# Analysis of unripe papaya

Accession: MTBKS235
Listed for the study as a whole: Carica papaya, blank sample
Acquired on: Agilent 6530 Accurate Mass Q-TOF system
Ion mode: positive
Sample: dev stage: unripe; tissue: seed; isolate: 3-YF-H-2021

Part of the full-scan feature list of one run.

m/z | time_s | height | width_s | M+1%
377.142 | 981 | 1.9e3 | 4 | 23
142.532 | 981 | 1.9e3 | 7 | -
307.046 | 981 | 1.6e3 | 9 | -
129.506 | 981 | 1.4e3 | 4 | -
531.054 | 981 | 1.3e3 | 5 | 50
171.990 | 981 | 2.8e3 | 9 | -
378.569 | 981 | 1.5e3 | 5 | -
213.015 | 981 | 1.2e3 | 7 | -
158.002 | 981 | 1.8e3 | 27 | -
232.024 | 981 | 1.2e3 | 3 | -
302.065 | 982 | 1.5e3 | 9 | -
143.025 | 982 | 1.4e3 | 2 | -
246.175 | 982 | 1.4e3 | 5 | 39
407.236 | 983 | 1.4e3 | 2 | -
491.345 | 983 | 1.4e3 | 5 | 28
142.999 | 983 | 1.5e3 | 5 | -
334.054 | 984 | 1.3e3 | 3 | -
318.076 | 984 | 1.3e3 | 2 | -
257.191 | 984 | 1.4e3 | 2 | -
257.074 | 985 | 2.4e3 | 2 | -
346.075 | 985 | 2.1e3 | 6 | -
509.128 | 985 | 1.7e3 | 2 | -
637.400 | 986 | 1.4e3 | 6 | -
530.107 | 986 | 2.0e3 | 6 | -
128.023 | 987 | 1.3e3 | 15 | -
325.137 | 989 | 2.8e3 | 4 | -
117.090 | 989 | 1.4e3 | 21 | -
247.183 | 990 | 1.2e3 | 8 | -
655.411 | 991 | 1.3e3 | 6 | 38
256.189 | 993 | 1.8e3 | 11 | -
433.281 | 994 | 1.6e3 | 4 | -
256.187 | 994 | 2.1e3 | 5 | -
194.080 | 994 | 2.0e3 | 5 | -
59.050 | 995 | 1.5e3 | 28 | -
151.083 | 995 | 1.4e3 | 4 | -
153.032 | 997 | 1.2e3 | 14 | -
140.951 | 998 | 1.3e3 | 4 | -
97.968 | 998 | 1.7e3 | 43 | -
223.987 | 999 | 1.7e3 | 17 | -
222.147 | 1000 | 2.7e3 | 5 | -
